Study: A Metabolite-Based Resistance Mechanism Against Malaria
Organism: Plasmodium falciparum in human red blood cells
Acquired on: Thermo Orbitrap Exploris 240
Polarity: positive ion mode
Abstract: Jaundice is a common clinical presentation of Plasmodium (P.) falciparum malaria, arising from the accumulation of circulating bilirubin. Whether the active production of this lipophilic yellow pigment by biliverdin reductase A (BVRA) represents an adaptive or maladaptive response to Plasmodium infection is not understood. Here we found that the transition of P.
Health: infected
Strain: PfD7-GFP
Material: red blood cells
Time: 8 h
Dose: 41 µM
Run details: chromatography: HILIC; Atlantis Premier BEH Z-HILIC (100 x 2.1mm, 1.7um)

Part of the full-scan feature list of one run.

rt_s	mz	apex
737	841.7239	9.8e4
737	799.3704	9.4e4
737	172.0715	7.4e4
737	842.5552	6.3e4
738	157.0798	5.8e5
738	619.6871	1.9e5
738	425.1960	1.2e5
738	757.4015	1.1e5
738	799.3167	9.4e4
738	97.0758	8.3e4
738	301.1518	6.3e4
738	757.0493	6.1e4
738	80.0493	5.5e4
739	657.3728	3.6e5
739	375.1980	1.8e5
739	383.1490	1.4e5
739	616.1757	1.2e5
739	656.8816	9.1e4
739	168.0686	6.8e4
739	720.0352	6.5e4
739	757.5012	6.2e4
739	887.0545	5.7e4
740	332.5614	3.3e5
740	73.9025	2.8e5
740	228.1955	2.6e5
740	890.5289	2.0e5
740	757.3517	1.9e5
740	292.0576	1.7e5
740	702.0717	1.5e5
740	263.0523	1.3e5
740	256.1751	1.3e5
740	188.1278	1.2e5
740	757.2011	1.1e5
740	893.1734	9.8e4
740	287.0804	8.1e4
740	542.0673	7.1e4
740	889.7622	6.9e4
740	840.3322	6.9e4
740	888.1148	6.1e4
740	166.0302	5.6e4
741	239.1057	4.1e5
741	306.1291	3.0e5
741	797.0007	2.5e5
741	170.1173	2.1e5
741	335.0634	2.0e5
741	683.0887	1.6e5
741	851.9714	9.1e4
741	889.8220	8.8e4
741	147.0762	7.4e4
741	247.0935	7.3e4
741	759.5510	7.0e4
741	276.1954	6.5e4
741	186.2213	6.0e4
741	124.0521	5.9e4
741	888.3505	5.9e4
741	843.9453	5.8e4
742	841.5004	3.4e5
742	687.1008	2.0e5
742	841.6666	1.7e5
742	893.1169	1.2e5
742	757.1507	9.7e4
742	840.3836	6.9e4
742	759.4008	6.7e4
742	763.0322	6.5e4
742	891.9973	6.2e4
742	893.5303	5.6e4
742	198.0887	5.5e4
742	797.2641	1.6e5
742	757.2510	1.4e5
742	843.4438	1.2e5
742	388.2537	5.8e4
743	205.1544	1.5e5
743	796.8410	1.4e5
743	708.0793	1.2e5
743	798.2100	8.8e4
743	253.0816	8.3e4
743	234.0870	6.7e4
743	840.5537	6.6e4
744	522.2023	1.2e5
744	796.7896	7.0e4
744	843.3871	6.0e4
745	757.5017	7.4e4
745	888.2345	6.0e4
746	843.7789	9.5e4
746	841.7789	8.2e4
746	850.2246	5.8e4
747	278.0801	5.6e5
747	203.2227	5.6e4
748	621.8549	9.7e4
748	371.0358	9.5e4
748	190.9791	6.7e4
749	796.8951	1.8e5
751	843.3312	8.2e4
751	757.4019	6.5e4
751	620.8475	5.6e4
754	143.9966	5.7e4
755	274.1030	1.4e5
757	194.1172	3.5e5
757	191.0659	7.4e4
761	797.4745	7.6e4
762	276.1185	2.0e5
762	892.0572	6.2e4
763	240.1803	1.3e5
763	757.5020	6.2e4
763	841.8340	6.0e4
763	842.8338	5.8e4
764	841.6118	1.9e5
764	840.3881	8.2e4
764	843.8331	6.6e4
764	840.2769	5.6e4
765	725.4004	2.0e5
765	759.5514	6.6e4
766	891.0595	1.4e5
766	841.7227	8.8e4
766	893.4685	5.9e4
767	799.4747	9.6e4
767	129.1384	9.4e4
767	799.1580	8.7e4
767	721.3344	7.4e4
767	171.1489	2.7e5
767	213.0900	1.2e5
767	893.1745	8.8e4
767	838.9412	7.3e4
767	889.7038	6.0e4
768	890.6465	2.7e5
768	890.9414	2.4e5
768	843.6109	9.2e4
769	167.0126	4.0e5
769	243.1574	1.2e5
769	798.9993	6.3e4
770	483.9361	9.1e4
770	263.0870	7.6e4
770	889.9396	6.4e4
770	892.1751	6.2e4
771	484.2815	9.4e4
771	798.3164	5.5e4
772	841.0552	1.6e5
773	797.4220	8.7e4
773	142.9479	6.2e4
774	262.9066	8.7e4
774	219.1336	7.8e4
775	614.3464	3.4e5
775	244.1652	1.9e5
776	273.1383	7.9e4
776	797.4755	5.5e4
777	373.9110	1.1e5
777	292.1135	8.4e4
777	452.8432	7.6e4
777	393.3386	6.7e4
778	142.0262	4.2e5
778	614.6808	3.5e5
778	164.0081	7.0e4
778	255.0465	6.6e4
778	250.0932	6.0e4
779	430.8612	2.8e5
779	298.0964	1.5e5
779	528.8380	1.1e5
779	335.9313	6.9e4
779	236.9566	5.9e4
779	843.4430	5.9e4
780	852.6402	8.0e4
780	221.0766	6.8e4
780	495.1010	1.6e5
780	896.4100	1.6e5
780	114.0547	1.3e5
780	260.0527	8.3e4
780	851.9722	7.7e4
780	348.0698	6.4e4
780	799.5282	5.7e4
780	416.8600	5.7e4
781	796.9481	3.2e5
781	615.0150	2.1e5
781	344.0654	1.5e5
781	797.4221	1.0e5
781	428.0361	8.1e4
781	508.0022	7.9e4
781	838.7761	7.8e4
782	796.8957	2.0e5
782	840.9992	1.6e5
782	852.1384	1.1e5
782	688.5019	9.1e4
782	843.8910	8.9e4
782	794.8408	8.7e4
782	842.2222	6.6e4
782	840.2226	6.0e4
783	779.6994	1.8e5
783	190.9570	1.8e5
783	70.0649	1.5e5
783	779.6085	1.2e5
783	759.3515	1.1e5
783	779.3356	6.0e4
783	147.9309	5.7e4
784	295.0773	3.3e5
784	891.0015	3.1e5
784	846.7205	1.6e5
784	846.9989	1.1e5
784	838.9416	1.1e5
784	311.0513	1.0e5
784	896.3500	9.3e4
784	714.7254	9.2e4
